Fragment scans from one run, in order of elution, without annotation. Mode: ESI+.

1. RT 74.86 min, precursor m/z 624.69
m/z        Int.
---------------------
301.3433   100
302.3075   43
338.3875   6
339.4192   9
340.3990   3
493.6731   2
535.6550   3
536.6523   2

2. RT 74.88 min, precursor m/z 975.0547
m/z        Int.
---------------------
217.0898   8
651.6335   12
665.7635   6
784.8032   9
878.1245   6
899.1277   15
916.0270   6
916.9774   7
919.0507   16
919.8855   12
922.1199   16
940.1991   64
957.0790   90
958.0573   100

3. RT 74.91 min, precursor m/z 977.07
m/z        Int.
---------------------
109.1011   71
164.2097   46
212.0910   50
221.8847   52
239.1836   54
261.0947   50
385.0227   52
397.0478   49
541.9508   51
632.6376   52
670.8046   48
794.4858   77
828.0601   54
921.8079   100

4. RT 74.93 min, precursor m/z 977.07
m/z        Int.
---------------------
563.7068   3
577.6123   3
675.7886   3
677.8221   7
703.8159   5
705.8318   8
921.0671   3
921.9847   11
924.3175   3
928.1643   3
941.1911   8
942.2202   7
959.1495   100
960.1191   8

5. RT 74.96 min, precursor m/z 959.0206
m/z        Int.
---------------------
885.1607   3
906.0988   15
923.4973   7
924.1343   100
941.1775   9
942.1194   30

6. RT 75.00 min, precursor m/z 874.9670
m/z        Int.
---------------------
519.6623   2
575.5678   13
577.5909   5
578.8054   4
579.6993   4
601.6656   8
603.6676   5
689.8370   4
777.0649   3
839.5240   3
840.1874   6
856.2036   11
857.2091   42
858.0118   100

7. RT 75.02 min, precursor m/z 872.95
m/z        Int.
---------------------
284.2753   4
522.6738   4
578.7763   6
687.6924   4
746.9424   5
774.9169   25
789.0248   7
817.0666   6
837.0425   5
838.0211   15
841.0833   5
845.1692   5
855.0273   70
856.0291   100

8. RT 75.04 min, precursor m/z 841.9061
m/z        Int.
---------------------
477.5677   10
575.7115   8
589.6154   12
603.7036   10
631.7228   10
645.7100   9
659.7856   9
673.7504   13
687.7673   13
715.8628   13
743.9094   10
757.8700   14
785.7707   11
823.9234   100

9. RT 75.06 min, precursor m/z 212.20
m/z        Int.
---------------------
58.0605    37
68.9775    4
71.1031    5
111.1178   5
125.0495   4
137.1655   6
141.1246   100
142.1593   22
150.1341   9
166.2178   55
177.1412   6
183.1830   17
194.1692   75
195.1551   26

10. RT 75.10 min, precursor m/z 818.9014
m/z        Int.
---------------------
562.9085   2
580.6652   2
633.7020   2
773.0322   3
801.0337   22
802.0267   100

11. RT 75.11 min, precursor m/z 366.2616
m/z        Int.
---------------------
137.9179   35
197.0592   82
210.9555   38
220.9264   39
256.0606   36
321.2959   100
366.2635   85

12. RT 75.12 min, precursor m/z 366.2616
m/z        Int.
---------------------
109.0455   8
255.1869   9
264.2343   7
279.1893   7
283.2780   7
309.0023   100
311.1907   49
321.6955   10
322.3844   21
338.3377   8
339.2991   8
340.1785   20
348.3264   53
349.2904   43

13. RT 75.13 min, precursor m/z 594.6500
m/z        Int.
---------------------
282.3077   3
300.3193   3
356.4193   24
520.6256   6
538.5973   100
539.2858   2

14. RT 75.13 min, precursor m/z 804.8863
m/z        Int.
---------------------
184.0728   2
244.2628   2
268.2989   2
272.2940   8
282.3147   13
296.3304   30
297.3338   4
300.3250   100
301.3282   12
328.3562   6
356.3876   4
786.8759   8
787.8788   4
804.8875   31

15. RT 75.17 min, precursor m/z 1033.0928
m/z        Int.
---------------------
649.7386   17
731.7676   37
733.8834   24
950.1345   18
968.1462   24
970.2485   16
977.0475   21
980.1161   18
984.1470   17
997.2788   18
998.1565   22
999.8539   18
1015.2452  100
1016.1887  25

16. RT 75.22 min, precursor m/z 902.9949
m/z        Int.
---------------------
183.1906   2
211.2369   2
225.2079   2
370.3113   4
602.9940   3
603.6402   25
605.6755   3
629.6927   2
650.7850   4
867.8783   4
884.1517   10
885.1767   32
885.9837   100

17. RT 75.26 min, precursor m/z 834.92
m/z        Int.
---------------------
99.8849    3
149.1839   4
184.0725   100
185.0759   16
186.0770   7
268.2990   16
286.3074   8
338.3795   7
342.3702   7
356.3890   17
576.6437   6
662.7159   16
764.4083   3
802.0605   4

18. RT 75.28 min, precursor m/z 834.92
m/z        Int.
---------------------
183.9987   7
356.3978   5
474.4625   3
535.5403   5
561.6523   3
563.5949   12
577.5809   3
638.7115   5
662.7263   4
680.7358   48
802.8510   3
817.1656   23
818.0010   33
834.9103   100

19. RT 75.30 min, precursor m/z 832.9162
m/z        Int.
---------------------
184.0664   18
338.3672   2
355.2428   2
356.4018   5
468.5457   2
552.7697   3
774.9233   2
787.0275   7
798.8881   3
814.9521   39
815.9285   100

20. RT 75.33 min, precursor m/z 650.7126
m/z        Int.
---------------------
282.3133   4
300.3297   6
328.3914   100
338.3673   4
370.4148   16
412.4634   25
454.5095   19
496.5365   17
562.7592   2
594.7496   5

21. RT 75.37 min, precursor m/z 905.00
m/z        Int.
---------------------
372.3751   3
549.6392   2
577.5598   5
603.5867   10
604.5709   3
605.5825   17
631.5970   3
633.3841   4
659.7869   2
886.2801   11
887.1868   26
887.9566   100

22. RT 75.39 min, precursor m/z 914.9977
m/z        Int.
---------------------
732.8776   5
746.8903   7
774.9474   6
788.9935   6
817.0491   16
830.9791   9
857.0734   7
859.0364   6
872.9494   6
878.9970   12
880.0167   41
883.0101   7
897.0070   88
898.0235   100

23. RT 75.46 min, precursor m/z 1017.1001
m/z        Int.
---------------------
689.7980   8
692.8341   6
717.8764   15
898.1364   5
940.8684   5
957.2225   6
958.8768   6
961.1278   15
962.0890   9
964.2045   22
981.1312   9
982.1646   61
999.1868   90
1000.2152  100

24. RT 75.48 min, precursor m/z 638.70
m/z        Int.
---------------------
357.4160   100
358.4137   65
619.8289   3
620.7863   5

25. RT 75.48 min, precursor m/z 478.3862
m/z        Int.
---------------------
102.1270   100
103.1303   36
110.8445   10
167.9930   79
239.9675   11
274.0221   10
290.1078   11
328.2874   13
336.1049   12
336.7103   10
360.8345   13
419.8531   19
460.2313   13
461.0181   12

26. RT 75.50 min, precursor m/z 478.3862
m/z        Int.
---------------------
102.0754   22
123.0719   7
137.1432   10
141.1125   7
168.0242   7
293.2611   7
373.4109   10
418.1786   16
421.3399   13
432.8042   7
442.9817   7
446.4048   8
460.3983   100
461.4563   33

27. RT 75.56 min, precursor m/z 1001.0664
m/z        Int.
---------------------
927.1162   11
948.1283   10
965.2373   8
966.0973   100
983.0991   23
984.0618   25

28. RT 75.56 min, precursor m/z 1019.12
m/z        Int.
---------------------
204.1288   76
243.8147   86
406.8244   77
440.9709   71
487.5093   76
496.9251   82
567.2837   79
581.6030   73
605.5441   96
663.2844   72
719.6803   100
845.5510   75
907.2141   79
1001.1099  86

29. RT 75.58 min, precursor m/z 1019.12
m/z        Int.
---------------------
605.5960   11
633.6608   4
691.6666   5
717.6840   14
719.7205   15
745.8254   9
747.7535   5
963.0533   3
963.9127   6
983.0439   12
984.0654   8
1001.0828  100
1002.1172  10
1019.1193  31

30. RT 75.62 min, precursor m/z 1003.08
m/z        Int.
---------------------
929.1450   8
947.0398   8
947.8736   3
949.9630   11
956.9223   2
967.9630   100
968.6245   9
984.3569   2
985.2997   21
986.0804   74

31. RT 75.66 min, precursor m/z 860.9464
m/z        Int.
---------------------
184.1767   3
356.4373   4
815.1201   3
842.8973   14
844.0125   100

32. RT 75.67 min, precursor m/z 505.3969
m/z        Int.
---------------------
105.0728   60
109.1004   100
123.1161   79
236.0719   66
309.3407   69
424.9222   63
469.4163   61
491.7762   69

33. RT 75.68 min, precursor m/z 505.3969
m/z        Int.
---------------------
109.1165   10
151.0607   9
281.2514   7
365.3072   13
393.3178   12
407.4993   9
415.3752   12
417.4264   11
444.7236   7
449.2945   7
487.5735   100
488.4555   19
489.1510   8
497.0374   34

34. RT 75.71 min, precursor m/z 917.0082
m/z        Int.
---------------------
342.3092   3
632.8027   2
819.0609   4
881.9660   8
898.2656   9
899.1492   31
900.0071   100
917.0200   32

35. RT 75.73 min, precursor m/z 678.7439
m/z        Int.
---------------------
272.2791   69
272.9326   3
282.3339   3
300.3447   100
310.3458   17
314.3910   4
328.3671   3
340.4097   9
356.4163   16
524.6211   4
548.7039   6
590.8066   4
660.7928   5
661.6476   8

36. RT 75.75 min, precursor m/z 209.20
m/z        Int.
---------------------
139.1350   10
149.0274   100
167.1110   62
191.0931   88

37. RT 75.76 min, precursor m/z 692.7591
m/z        Int.
---------------------
272.2939   1
282.3145   22
286.3094   2
338.3768   1
352.3925   5
356.3876   1
380.4233   4
436.4856   1
520.5796   1
538.5897   1
604.6730   2
674.7510   4
675.7548   2
692.7617   100

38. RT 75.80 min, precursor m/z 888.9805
m/z        Int.
---------------------
566.5726   3
589.7943   4
604.6935   2
632.7487   3
650.7161   2
853.0873   2
854.1744   3
857.0063   4
870.3613   5
871.1005   23
872.0327   100

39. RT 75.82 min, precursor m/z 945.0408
m/z        Int.
---------------------
197.0945   3
239.2775   2
267.2448   3
370.3901   2
910.1086   4
925.8282   4
927.1363   41
928.0627   100

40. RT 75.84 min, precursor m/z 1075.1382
m/z        Int.
---------------------
690.8104   15
691.7514   28
934.0170   16
992.2770   22
997.9900   25
1004.2551  16
1010.3212  32
1012.3343  22
1022.2072  36
1027.9341  59
1039.4200  16
1040.2034  56
1057.1763  100
1058.1802  39

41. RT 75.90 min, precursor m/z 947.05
m/z        Int.
---------------------
372.4512   6
647.7125   3
884.0426   4
911.9742   4
915.0476   3
928.3083   12
929.2589   41
930.0670   100

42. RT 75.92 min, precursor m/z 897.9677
m/z        Int.
---------------------
603.7529   11
631.8146   8
645.7880   10
687.7222   10
715.8264   11
757.9505   11
771.9095   9
799.9459   12
813.9523   13
828.0019   9
841.8675   13
871.1580   11
880.0302   100
880.9843   9

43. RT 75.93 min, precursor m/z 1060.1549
m/z        Int.
---------------------
112.8574   100
203.0938   77
285.2943   71
313.1485   95
321.0954   75
373.1714   75
427.3148   71
441.3980   79
478.0298   79
509.7869   86
518.4778   74
621.4675   74
723.9033   79
835.1934   75

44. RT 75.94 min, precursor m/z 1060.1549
m/z        Int.
---------------------
1006.0128  3
1025.2039  8
1026.1786  6
1043.2346  100
1044.2474  4

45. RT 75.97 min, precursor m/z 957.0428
m/z        Int.
---------------------
606.7773   3
645.7839   3
859.9410   13
874.1207   5
898.1550   3
899.3644   3
900.0835   4
916.0983   3
922.1196   7
923.1229   38
926.1157   3
939.1881   4
940.1536   68
941.0895   100

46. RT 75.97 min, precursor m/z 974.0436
m/z        Int.
---------------------
173.0962   31
201.1264   100
239.1154   11
259.2043   58
260.2068   21
266.1296   12
303.1689   11
389.0285   12
444.1661   11
448.8682   10
502.0281   12
639.7748   14
656.1588   11
657.5152   15

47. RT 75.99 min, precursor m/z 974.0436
m/z        Int.
---------------------
201.1434   7
314.3886   2
606.6411   3
675.6715   2
809.0046   2
875.4000   2
882.0640   3
912.1058   6
922.1935   2
940.1978   12
942.9667   2
957.2028   26
958.1376   100

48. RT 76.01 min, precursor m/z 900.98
m/z        Int.
---------------------
576.7020   5
577.6961   8
601.5760   34
603.6097   18
632.1313   6
632.7523   6
841.1514   5
845.1342   7
865.1186   11
866.1036   21
869.0906   6
873.1987   6
883.0554   100
884.1139   94

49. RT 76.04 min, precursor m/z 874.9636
m/z        Int.
---------------------
562.6838   4
563.6362   2
575.3068   5
577.6330   4
590.8261   3
601.4890   5
689.6802   4
828.9575   3
856.9399   37
857.9743   100

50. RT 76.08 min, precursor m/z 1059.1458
m/z        Int.
---------------------
270.2414   4
619.7068   4
983.6006   7
984.3481   4
986.4665   3
988.3195   4
990.2286   3
996.2222   4
997.2294   4
1003.1262  6
1006.2278  23
1024.0656  63
1041.2682  72
1042.2965  100

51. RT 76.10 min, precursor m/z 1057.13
m/z        Int.
---------------------
503.5562   8
578.0665   9
788.9906   8
804.6358   14
805.6497   12
981.2095   7
997.1414   8
1004.2888  10
1021.4177  34
1022.1702  87
1023.1734  9
1025.2354  8
1039.1412  100
1040.1846  100

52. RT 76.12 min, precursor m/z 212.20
m/z        Int.
---------------------
57.9876    49
72.0959    100
123.0463   33
125.1594   9
126.0929   22
137.1530   2
141.0397   82
152.1684   70
155.1904   52
166.2173   48
167.0341   10
170.0838   5
189.1701   2
195.2315   41

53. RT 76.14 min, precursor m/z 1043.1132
m/z        Int.
---------------------
950.1610   2
969.1589   6
990.1841   16
1007.2390  9
1008.1122  100
1025.1798  20
1026.1260  21

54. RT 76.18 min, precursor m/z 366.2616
m/z        Int.
---------------------
162.1439   8
266.2657   8
268.7515   6
295.3185   9
296.2577   5
309.1935   100
311.2359   6
322.3314   17
337.0108   7
339.3160   12
340.1672   39
348.4270   17
349.3918   19
350.1655   6

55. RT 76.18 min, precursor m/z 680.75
m/z        Int.
---------------------
339.3803   4
356.3877   47
357.3906   100
358.3937   50

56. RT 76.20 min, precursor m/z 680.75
m/z        Int.
---------------------
358.3983   100

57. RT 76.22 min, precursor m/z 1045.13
m/z        Int.
---------------------
971.2064   3
989.1591   4
992.1443   20
1010.0633  100
1027.0715  12
1028.1229  73

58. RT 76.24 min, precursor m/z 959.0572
m/z        Int.
---------------------
227.1821   2
660.7480   3
904.0567   3
914.0851   2
924.2416   3
925.2235   12
926.0521   4
927.9712   2
941.4169   9
942.2278   31
943.0822   100
943.9661   6

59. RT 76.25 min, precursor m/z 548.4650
m/z        Int.
---------------------
102.0530   18
154.8419   15
206.1481   15
209.8877   17
254.7674   20
314.6625   16
358.8019   22
372.1552   16
390.1924   16
397.0297   19
490.3337   100
520.3918   20
530.5534   16

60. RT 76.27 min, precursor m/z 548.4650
m/z        Int.
---------------------
270.2947   13
297.0988   16
306.3094   21
348.4077   13
442.2757   16
488.4132   17
490.3738   98
491.4271   19
493.1093   10
502.5881   8
520.6377   11
530.5352   100
531.4515   90
539.9534   20

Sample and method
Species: Homo sapiens
Mass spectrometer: LTQ Orbitrap Velos
Study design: Primary human microvascular endothelial cells were infected with icMERS-CoV or mock-treated, and lipids were profiled over a 0 to 48 h time course. The design compares infected cells with time-matched mock controls to capture the host lipidome response.
Sample: method: lipidomics, positive mode, HSS T3 column, LTQ Orbitrap Velos; time: 24 h; treatment: mock infection; extract: MPLEx chloroform phase (lipids); material: primary human microvascular endothelial cells
Project: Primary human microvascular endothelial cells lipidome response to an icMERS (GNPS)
